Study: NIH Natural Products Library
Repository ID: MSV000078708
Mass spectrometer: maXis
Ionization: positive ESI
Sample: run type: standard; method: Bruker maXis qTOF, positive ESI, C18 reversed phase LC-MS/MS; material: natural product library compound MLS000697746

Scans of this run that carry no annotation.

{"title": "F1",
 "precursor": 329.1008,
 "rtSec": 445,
 "ions": [[162.9342, 100], [220.9803, 69], [182.9403, 67], [287.0622, 47], [205.9734, 44], [222.9746, 40], [230.9963, 40], [186.9534, 39], [142.9930, 38], [219.0601, 38], [259.0326, 38], [164.9300, 37], [173.0493, 37], [232.9871, 36], [223.1024, 36], [313.1494, 36], [148.9223, 35], [253.9856, 34]]}

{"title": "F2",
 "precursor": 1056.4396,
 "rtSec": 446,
 "ions": [[537.3948, 100], [538.3975, 77], [539.3958, 29], [540.3963, 11]]}

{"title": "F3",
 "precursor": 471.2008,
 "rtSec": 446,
 "ions": [[341.8598, 100], [107.0510, 95], [353.2430, 95], [469.3737, 91], [204.0811, 89], [315.1849, 82], [454.2292, 82], [172.1107, 77], [329.2242, 75], [186.8853, 64], [407.1918, 57], [444.6556, 39], [334.2084, 34]]}

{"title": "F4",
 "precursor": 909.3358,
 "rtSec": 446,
 "ions": [[537.3929, 100], [860.6618, 65], [539.3749, 64], [391.1833, 62], [265.2506, 53], [301.2166, 52], [123.8329, 48], [378.2467, 48], [359.3402, 45], [765.4849, 45], [810.4885, 45], [907.5362, 44], [199.0683, 43], [571.2057, 43], [629.4130, 43], [692.7153, 43], [905.6032, 43], [259.9196, 42]]}

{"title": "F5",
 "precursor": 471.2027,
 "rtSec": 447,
 "ions": [[309.6652, 100], [172.1125, 90], [261.1273, 73], [116.0523, 68], [196.1083, 62], [165.0869, 60], [341.1057, 58], [385.1444, 58], [433.0812, 58], [439.8588, 58], [447.3076, 58], [464.9469, 58], [129.9871, 57], [369.3579, 57], [429.2750, 57], [456.5523, 52], [228.9761, 48], [372.2859, 47]]}

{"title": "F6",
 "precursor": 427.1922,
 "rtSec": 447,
 "ions": [[352.7418, 100], [425.2843, 91], [311.2872, 74], [234.9994, 53], [401.7639, 12]]}

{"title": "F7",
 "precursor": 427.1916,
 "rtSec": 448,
 "ions": [[339.1200, 100], [217.1289, 82], [261.2271, 73], [97.1062, 69], [203.1495, 63], [174.9948, 60], [425.4732, 60], [290.1796, 58], [135.0457, 56], [297.2744, 56], [162.9458, 53], [198.7875, 53], [241.0453, 52], [158.9589, 42], [424.7141, 34], [126.0933, 8], [341.9186, 8]]}

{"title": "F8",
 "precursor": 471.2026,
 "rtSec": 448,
 "ions": [[235.1370, 100], [116.0566, 98], [352.7156, 97], [362.1866, 84], [145.0950, 79], [172.1132, 79], [128.9386, 78], [133.9861, 74], [286.0278, 72], [469.3045, 72], [459.3762, 67], [172.1341, 60], [288.0307, 55], [181.0411, 48], [324.7112, 47], [299.0546, 45], [469.3907, 45], [219.2220, 40]]}

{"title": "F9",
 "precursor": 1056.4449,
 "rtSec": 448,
 "ions": [[537.3944, 100], [538.3976, 82], [539.3952, 35], [540.3969, 8]]}

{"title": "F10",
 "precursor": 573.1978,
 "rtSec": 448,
 "ions": [[240.9613, 100], [168.9388, 89], [213.1122, 55], [128.9680, 52], [186.9451, 51], [274.8858, 48], [311.2925, 47], [346.7933, 47], [286.2163, 45], [421.2470, 44], [194.0846, 42], [472.8293, 42], [211.1295, 41], [409.1459, 39], [455.3411, 39], [517.3600, 39], [570.3782, 34], [153.9651, 31]]}

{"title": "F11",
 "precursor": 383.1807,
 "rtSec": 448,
 "ions": [[123.0391, 100], [319.9232, 61], [240.0452, 57], [248.1985, 31], [242.7385, 18], [302.2917, 10]]}

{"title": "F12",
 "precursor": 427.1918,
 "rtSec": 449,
 "ions": [[312.2937, 100], [357.1435, 83], [355.6819, 79], [275.0869, 71], [311.2886, 67], [286.1756, 62], [425.2880, 62], [97.1100, 60], [233.9751, 55], [372.0129, 48], [407.9989, 43], [420.0648, 12]]}

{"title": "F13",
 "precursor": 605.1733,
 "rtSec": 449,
 "ions": [[538.3893, 100], [537.3939, 93], [409.0045, 22], [517.3775, 22], [179.0007, 21], [193.0708, 21], [539.3809, 21], [129.9847, 21], [238.0570, 21], [369.1968, 21], [541.2184, 20], [438.3236, 20], [180.9927, 19], [197.0150, 19], [539.4097, 19], [286.0779, 19], [315.1421, 19], [466.0286, 18]]}

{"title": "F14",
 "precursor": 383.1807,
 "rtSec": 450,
 "ions": [[124.1231, 100], [131.0739, 67], [210.2107, 64], [324.3272, 64], [180.0087, 58], [143.0642, 53], [379.2338, 53], [174.9344, 11]]}

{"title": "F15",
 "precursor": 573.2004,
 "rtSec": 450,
 "ions": [[240.9564, 100], [463.2100, 58], [514.4888, 51], [457.2325, 49], [558.3822, 39], [532.3558, 38], [571.3809, 37], [371.9592, 34], [184.8906, 31], [215.1273, 29], [409.1471, 28], [470.0286, 25], [537.3729, 21], [415.2348, 17], [439.8959, 17], [457.3261, 13], [413.4279, 10], [357.7606, 5]]}

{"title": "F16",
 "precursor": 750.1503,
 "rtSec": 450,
 "ions": [[709.3707, 100], [712.3799, 31], [710.3808, 31], [711.3768, 29], [537.3896, 24], [694.3377, 18], [235.1395, 17], [693.3516, 17], [368.1039, 16], [410.1606, 16], [493.3218, 16], [333.0519, 15], [490.1750, 15], [231.0949, 14], [706.3902, 14], [255.1093, 13], [521.2281, 13], [579.3397, 13]]}

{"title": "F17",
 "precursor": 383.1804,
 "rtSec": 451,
 "ions": [[366.1933, 100], [247.1301, 92], [107.0900, 83], [119.0864, 75], [222.8347, 75], [286.1554, 57], [356.9931, 47], [128.8730, 42], [362.8039, 34], [358.0769, 26], [298.0072, 9]]}

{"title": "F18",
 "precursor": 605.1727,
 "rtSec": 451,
 "ions": [[537.3948, 100], [538.3989, 24], [539.4059, 17], [339.2733, 13], [327.2334, 12], [603.3998, 11], [538.4624, 10], [603.4581, 10], [371.3645, 9], [195.0039, 9], [450.8078, 9], [286.1016, 8], [181.9848, 8], [463.2829, 8], [458.0245, 8], [213.0016, 7], [480.3151, 7], [541.3969, 7]]}

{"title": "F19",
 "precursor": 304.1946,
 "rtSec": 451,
 "ions": [[212.2362, 100], [178.9395, 58], [275.1595, 49], [216.9762, 45], [186.9694, 44], [192.9354, 42], [143.9608, 39], [261.1464, 38], [213.2433, 23], [249.7999, 19], [226.2495, 16]]}

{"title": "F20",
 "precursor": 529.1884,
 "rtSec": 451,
 "ions": [[143.0150, 100], [133.0293, 78], [436.1097, 62], [497.3395, 62], [105.0015, 60], [115.0165, 57], [482.3920, 57], [217.0789, 56], [232.1764, 53], [446.9368, 49], [339.2810, 47], [221.8583, 44], [346.7879, 44], [515.4509, 44], [496.3325, 43], [481.3057, 40], [443.3172, 39], [152.8138, 36]]}

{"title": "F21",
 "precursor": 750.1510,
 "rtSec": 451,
 "ions": [[709.3744, 100], [711.3871, 45], [693.3262, 36], [710.3821, 31], [712.3704, 18], [674.2691, 12], [319.0228, 12], [486.2568, 11], [184.8852, 11], [329.1227, 10], [488.2337, 10], [135.1172, 10], [226.9595, 10], [678.9180, 10], [204.9033, 9], [240.9709, 9], [711.9661, 9], [255.0585, 9]]}

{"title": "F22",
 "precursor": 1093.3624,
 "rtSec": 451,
 "ions": [[577.3295, 100], [578.3372, 62], [411.1396, 62], [579.3275, 49], [409.1475, 37], [240.9587, 31], [410.1464, 20], [242.9584, 18], [201.2108, 18], [580.3336, 16], [226.9425, 16], [136.9301, 15], [306.8869, 13], [269.8600, 13], [348.7791, 13], [577.4581, 13], [165.0100, 12], [407.3038, 12]]}

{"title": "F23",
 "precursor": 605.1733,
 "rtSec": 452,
 "ions": [[537.3933, 100], [538.4017, 20], [539.3983, 16], [367.1353, 12], [538.7126, 12], [165.9895, 11], [537.4846, 10], [199.1667, 9], [228.9883, 9], [230.8745, 9], [537.0233, 9], [283.2778, 9], [480.9878, 9], [535.5760, 8], [326.3093, 8], [430.6619, 8], [178.9930, 8], [416.4978, 8]]}

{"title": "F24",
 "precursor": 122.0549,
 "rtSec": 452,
 "ions": [[106.0683, 100], [107.0721, 34]]}

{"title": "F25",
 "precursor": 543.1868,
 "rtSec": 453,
 "ions": [[540.3963, 100], [331.1067, 78], [180.9439, 77], [329.1114, 54], [541.3956, 53], [162.9389, 51], [236.9624, 42], [241.7969, 30], [186.9425, 30], [419.1340, 29], [159.0318, 28], [220.9916, 27], [208.9716, 26], [540.8768, 26], [216.9841, 25], [277.1477, 25], [332.1154, 25], [234.9508, 25]]}

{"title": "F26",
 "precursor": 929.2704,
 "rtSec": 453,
 "ions": [[415.1887, 100], [416.1901, 43], [537.3915, 42], [172.1147, 34], [417.1827, 24], [300.1424, 16], [116.0541, 16], [539.4025, 14], [538.4017, 12], [413.2605, 11], [414.4532, 11], [300.1813, 10], [329.9651, 10], [591.1701, 10], [118.0550, 9], [211.0863, 9], [121.0625, 9], [243.0798, 9]]}

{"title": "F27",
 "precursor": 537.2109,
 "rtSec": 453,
 "ions": [[369.2065, 100], [371.0507, 25], [535.0788, 22], [151.0478, 21], [316.9755, 21], [145.0472, 21], [337.0709, 21], [528.3599, 21], [276.8331, 20], [293.0313, 20], [383.4359, 20], [394.2164, 20], [514.5800, 20], [313.3574, 20], [411.7631, 20], [447.9396, 20], [479.3247, 20], [450.3396, 19]]}

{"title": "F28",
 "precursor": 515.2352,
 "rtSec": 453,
 "ions": [[143.0175, 100], [115.0216, 28], [104.9999, 13], [144.0192, 13], [161.0289, 10], [145.0163, 9], [116.0253, 9], [119.0161, 8], [133.0337, 8], [142.8170, 4]]}

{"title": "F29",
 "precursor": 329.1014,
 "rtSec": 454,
 "ions": [[162.9352, 100], [180.9436, 79], [134.9409, 76], [120.9246, 64], [166.9925, 51], [166.9565, 50], [174.9267, 47], [190.9443, 47], [190.9696, 46], [167.0311, 43], [148.9345, 42], [170.9820, 41], [188.9918, 41], [194.9091, 41], [108.9228, 40], [209.0124, 40], [234.9386, 40], [146.9223, 39]]}

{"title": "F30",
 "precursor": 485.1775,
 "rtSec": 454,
 "ions": [[286.0482, 100], [482.2589, 91], [286.9376, 82], [203.1213, 76], [219.1132, 71], [185.1346, 69], [483.2384, 69], [165.0512, 62], [297.0104, 31]]}

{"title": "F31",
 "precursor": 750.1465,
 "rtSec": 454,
 "ions": [[709.3771, 100], [711.3801, 53], [710.3804, 50], [537.3928, 21], [693.3496, 19], [747.1167, 17], [713.4011, 16], [693.3160, 15], [277.7180, 15], [694.3308, 14], [321.9308, 14], [712.3884, 13], [184.8855, 13], [566.7102, 12], [694.3844, 12], [253.0825, 11], [658.9676, 11], [717.4584, 11]]}

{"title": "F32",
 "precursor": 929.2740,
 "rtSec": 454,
 "ions": [[537.3940, 100], [172.1150, 72], [415.1887, 72], [416.1944, 29], [417.1720, 20], [369.7943, 19], [157.0203, 17], [451.2566, 17], [316.1434, 16], [330.2182, 16], [243.0333, 16], [343.2229, 16], [212.1083, 16], [300.1365, 16], [572.3386, 15], [540.3956, 15], [414.1818, 14], [283.1272, 13]]}

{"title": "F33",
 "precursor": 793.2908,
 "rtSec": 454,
 "ions": [[135.0088, 100], [307.1141, 98], [791.4785, 95], [269.0993, 87], [223.0936, 82], [369.1937, 80], [284.2971, 78], [184.8909, 75], [279.1660, 75], [388.8408, 73], [537.3812, 71], [735.4825, 71], [279.1892, 67], [791.5596, 67], [342.2722, 65], [357.1893, 65], [697.0334, 64], [115.0789, 62]]}

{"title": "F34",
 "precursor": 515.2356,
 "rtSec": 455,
 "ions": [[143.0161, 100], [115.0214, 30], [105.0004, 17], [133.0317, 14], [161.0249, 12], [144.0182, 7], [145.0137, 6], [116.0239, 5], [117.0196, 5], [114.9904, 4]]}

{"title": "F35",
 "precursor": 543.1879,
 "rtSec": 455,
 "ions": [[540.3879, 100], [287.0620, 54], [236.9438, 49], [240.9556, 47], [197.1241, 46], [224.9910, 46], [329.1088, 46], [247.0309, 44], [158.9815, 43], [218.9893, 43], [164.9297, 42], [214.9670, 42], [330.1311, 42], [340.9734, 42], [289.0584, 41], [192.0078, 40], [205.1571, 40], [220.9759, 40]]}

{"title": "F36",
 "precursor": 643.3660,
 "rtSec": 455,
 "ions": [[137.0064, 100], [283.2710, 100], [121.0111, 86], [155.0147, 71], [391.3080, 65], [153.0085, 62], [130.1505, 46], [329.1234, 45], [221.9919, 45], [240.9525, 45], [130.1687, 43], [137.0350, 43], [284.2600, 42], [218.9893, 41], [189.0791, 40], [341.2921, 40], [426.1672, 40], [252.9620, 40]]}

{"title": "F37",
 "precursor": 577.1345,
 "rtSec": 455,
 "ions": [[575.4215, 100], [168.9426, 66], [170.9350, 58], [242.9574, 51], [183.8260, 48], [307.2533, 47], [240.9779, 45], [409.1556, 44], [574.3654, 43], [573.3742, 42], [137.0653, 40], [209.1186, 40], [240.9537, 39], [411.1508, 38], [188.9451, 37], [351.1660, 37], [186.9560, 36], [243.9600, 35]]}

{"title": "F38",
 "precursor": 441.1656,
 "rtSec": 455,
 "ions": [[379.1372, 100], [333.1685, 79], [424.3121, 77], [230.0978, 72], [260.1473, 70], [271.9831, 70], [323.1493, 57], [175.9095, 55], [314.2667, 28]]}

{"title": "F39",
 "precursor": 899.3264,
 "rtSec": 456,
 "ions": [[537.3921, 100], [538.3939, 48], [539.3941, 20], [385.2303, 11], [381.3455, 8], [763.5474, 7], [236.0929, 7], [337.2679, 7], [385.1991, 7], [420.2059, 7], [578.3676, 7], [791.4833, 7], [117.0730, 6], [369.2118, 6], [537.3226, 6], [542.6923, 6], [831.1119, 6], [324.8546, 6]]}

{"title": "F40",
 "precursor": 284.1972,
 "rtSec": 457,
 "ions": [[95.0558, 100], [113.0044, 74], [145.1021, 63], [223.2568, 51], [271.1270, 50], [172.0217, 39]]}

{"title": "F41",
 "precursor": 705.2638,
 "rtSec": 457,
 "ions": [[557.9546, 100], [703.5060, 95], [537.3825, 93], [670.9195, 92], [703.4867, 90], [539.3959, 80], [284.1189, 79], [469.3775, 77], [348.8090, 74], [353.7778, 71], [437.1496, 71], [538.4072, 71], [209.1185, 67], [228.1064, 67], [578.3195, 67], [670.9813, 66], [659.4981, 64], [185.1533, 62]]}

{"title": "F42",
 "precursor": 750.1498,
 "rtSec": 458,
 "ions": [[709.3790, 100], [710.3812, 44], [711.3784, 37], [693.3480, 17], [695.3453, 16], [694.3613, 14], [653.3251, 12], [537.3810, 12], [708.2385, 11], [634.4440, 11], [435.1341, 10], [712.3771, 10], [403.2295, 10], [631.3268, 10], [233.0053, 9], [602.5917, 9], [713.3790, 9], [633.4388, 9]]}

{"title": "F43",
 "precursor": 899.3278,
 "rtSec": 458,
 "ions": [[537.3918, 100], [538.3966, 48], [539.3951, 20], [385.2371, 17], [184.8909, 13], [337.3046, 10], [116.0545, 9], [561.1376, 9], [226.9505, 8], [499.5396, 8], [540.3825, 8], [269.8604, 7], [364.9836, 7], [418.8039, 7], [538.0937, 7], [217.1046, 7], [284.7972, 6], [386.2390, 6]]}

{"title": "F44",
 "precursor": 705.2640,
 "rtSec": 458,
 "ions": [[537.3994, 100], [703.5096, 92], [226.9469, 74], [304.3126, 62], [276.1214, 55], [493.3446, 55], [591.3860, 55], [180.9474, 52], [294.9285, 52], [527.2668, 51], [543.2584, 51], [479.2476, 49], [382.3647, 48], [692.2963, 45], [191.0273, 44], [643.5473, 44], [158.1295, 43], [253.0919, 42]]}

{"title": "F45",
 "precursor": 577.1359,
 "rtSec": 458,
 "ions": [[240.9616, 100], [242.9601, 54], [180.9394, 44], [575.3972, 40], [377.2332, 36], [409.1477, 35], [431.1989, 35], [126.9329, 34], [236.1450, 34], [209.0583, 32], [409.1782, 30], [170.9351, 29], [241.9609, 29], [529.3300, 28], [548.7460, 27], [575.3649, 27], [574.3972, 26], [473.4053, 23]]}

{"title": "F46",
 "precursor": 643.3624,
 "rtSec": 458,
 "ions": [[137.0077, 100], [391.3073, 49], [641.3932, 46], [373.2864, 46], [537.3945, 34], [156.9978, 33], [138.0060, 30], [153.0028, 29], [155.0119, 29], [171.0079, 27], [122.0125, 27], [598.3195, 27], [211.0660, 26], [118.9975, 26], [283.2708, 25], [284.2668, 25], [291.1151, 25], [180.0650, 25]]}

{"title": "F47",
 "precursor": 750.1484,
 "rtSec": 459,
 "ions": [[709.3779, 100], [711.3804, 69], [710.3796, 56], [712.3817, 27], [693.3457, 26], [695.3458, 21], [387.2104, 13], [694.3572, 12], [537.3810, 10], [653.3215, 10], [495.5888, 10], [159.1197, 10], [655.3356, 9], [713.3837, 9], [356.7870, 8], [615.1497, 8], [708.2497, 8], [147.1208, 8]]}

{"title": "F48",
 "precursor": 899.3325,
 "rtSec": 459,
 "ions": [[537.3935, 100], [538.3978, 52], [896.5852, 16], [897.7027, 13], [530.2329, 11], [277.1180, 11], [460.7940, 11], [387.1521, 10], [356.9036, 10], [507.7585, 10], [234.0792, 9], [262.2642, 9], [357.1894, 9], [540.3856, 9], [115.9517, 9], [385.2469, 9], [705.4769, 9], [327.7059, 9]]}

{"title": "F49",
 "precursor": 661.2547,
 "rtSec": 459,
 "ions": [[346.2495, 100], [509.5899, 82], [180.9395, 80], [658.8758, 74], [147.1112, 69], [439.1917, 69], [443.2720, 69], [219.0632, 66], [578.3492, 64], [184.8910, 62], [382.4623, 61], [485.3409, 59], [486.7363, 59], [659.5605, 57], [257.9597, 52], [486.3675, 52], [654.9123, 52], [659.3306, 52]]}

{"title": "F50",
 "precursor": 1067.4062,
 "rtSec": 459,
 "ions": [[553.3642, 100], [554.3726, 53], [537.3981, 38], [538.3936, 27], [553.4162, 22], [226.9510, 19], [551.3948, 19], [556.3605, 17], [552.4028, 16], [265.9774, 15], [555.3643, 15], [542.8321, 11], [352.8095, 11], [350.9447, 10], [388.8527, 10], [553.2561, 10], [445.3949, 10], [466.2831, 10]]}

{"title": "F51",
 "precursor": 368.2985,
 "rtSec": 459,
 "ions": [[143.9396, 100], [188.0327, 100], [153.9258, 87], [324.3202, 80], [352.3946, 76], [138.0670, 71], [268.2805, 67], [365.1703, 67], [366.3693, 64], [140.1279, 58], [213.1444, 58], [270.7245, 55], [140.1467, 53], [185.8991, 53], [217.1878, 47], [267.9937, 45], [344.8769, 38], [366.2169, 38]]}

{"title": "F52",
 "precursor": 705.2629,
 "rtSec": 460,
 "ions": [[213.0108, 100], [480.2681, 85], [539.3784, 85], [701.9712, 80], [662.4773, 77], [187.1086, 75], [182.1060, 72], [479.2807, 72], [537.3966, 63], [191.0220, 62], [646.3682, 58], [703.5009, 58], [226.9447, 57], [591.3702, 57], [575.9585, 54], [178.9985, 52], [205.0918, 52], [672.4319, 52]]}

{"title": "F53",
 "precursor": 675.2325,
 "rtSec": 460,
 "ions": [[537.3994, 100], [538.3991, 53], [539.4059, 42], [158.9666, 26], [495.3629, 24], [226.9540, 23], [659.2795, 22], [630.5974, 21], [640.8948, 21], [217.0998, 20], [516.3063, 20], [535.2401, 20], [587.2138, 20], [671.5049, 20], [315.1640, 19], [541.3677, 19], [584.8577, 19], [673.3148, 19]]}

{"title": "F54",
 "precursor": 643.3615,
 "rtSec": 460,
 "ions": [[153.0024, 100], [137.0089, 79], [121.0134, 75], [130.1575, 66], [239.9835, 63], [391.2882, 58], [537.3990, 50], [476.3158, 48], [136.0050, 47], [391.3292, 44], [535.3197, 44], [255.2293, 41], [173.0102, 40], [277.1810, 40], [512.2036, 40], [184.0584, 38], [283.2677, 38], [641.4756, 38]]}

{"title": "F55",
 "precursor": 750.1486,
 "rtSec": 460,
 "ions": [[709.3821, 100], [710.3809, 45], [711.3813, 44], [694.3444, 27], [712.3799, 16], [693.3370, 15], [653.3275, 13], [655.3256, 13], [694.4011, 12], [631.4344, 11], [695.3544, 10], [396.8923, 9], [133.0618, 9], [447.1625, 9], [441.2780, 8], [409.2148, 8], [489.1719, 7], [289.8918, 7]]}

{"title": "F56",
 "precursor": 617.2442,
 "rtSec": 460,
 "ions": [[240.9579, 100], [409.1465, 42], [220.9777, 35], [132.9355, 34], [577.3240, 34], [161.1724, 33], [578.3286, 31], [410.1663, 26], [166.9463, 24], [146.9760, 24], [188.9481, 24], [598.0425, 24], [216.9789, 23], [242.9565, 22], [329.1059, 22], [403.1293, 21], [556.3394, 21], [573.4106, 21]]}

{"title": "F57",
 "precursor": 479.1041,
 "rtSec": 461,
 "ions": [[229.2746, 100], [326.2375, 93], [399.1556, 88], [449.9217, 86], [126.9083, 75], [295.8831, 75], [297.2678, 73], [144.9250, 66], [366.2017, 66], [123.0834, 64], [267.0204, 63], [350.1900, 63], [458.3065, 63], [285.0292, 61], [308.1121, 61], [394.2007, 55], [313.1567, 54], [476.3071, 52]]}

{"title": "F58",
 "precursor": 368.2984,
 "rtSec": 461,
 "ions": [[313.2518, 100], [270.8718, 98], [285.1502, 87], [159.0118, 80], [231.0531, 72], [267.1537, 52], [353.7072, 43], [226.7381, 41], [354.8461, 39], [183.2007, 35]]}

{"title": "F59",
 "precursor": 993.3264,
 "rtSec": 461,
 "ions": [[537.3906, 100], [479.2654, 62], [538.3870, 54], [172.1160, 31], [539.3981, 29], [475.1019, 22], [226.9536, 21], [175.0265, 20], [599.4889, 19], [538.3209, 17], [991.6844, 17], [481.2825, 17], [492.8633, 17], [423.2146, 16], [153.9208, 16], [461.3068, 15], [158.9588, 15], [537.2772, 15]]}

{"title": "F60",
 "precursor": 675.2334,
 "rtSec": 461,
 "ions": [[537.3939, 100], [538.4009, 68], [509.5989, 36], [205.1089, 28], [539.4037, 28], [672.2667, 26], [210.9563, 26], [269.8606, 26], [586.2448, 26], [672.9171, 26], [673.2321, 25], [438.2495, 25], [659.4481, 24], [483.9520, 23], [533.3492, 22], [436.1189, 20], [135.0227, 19], [528.1725, 19]]}
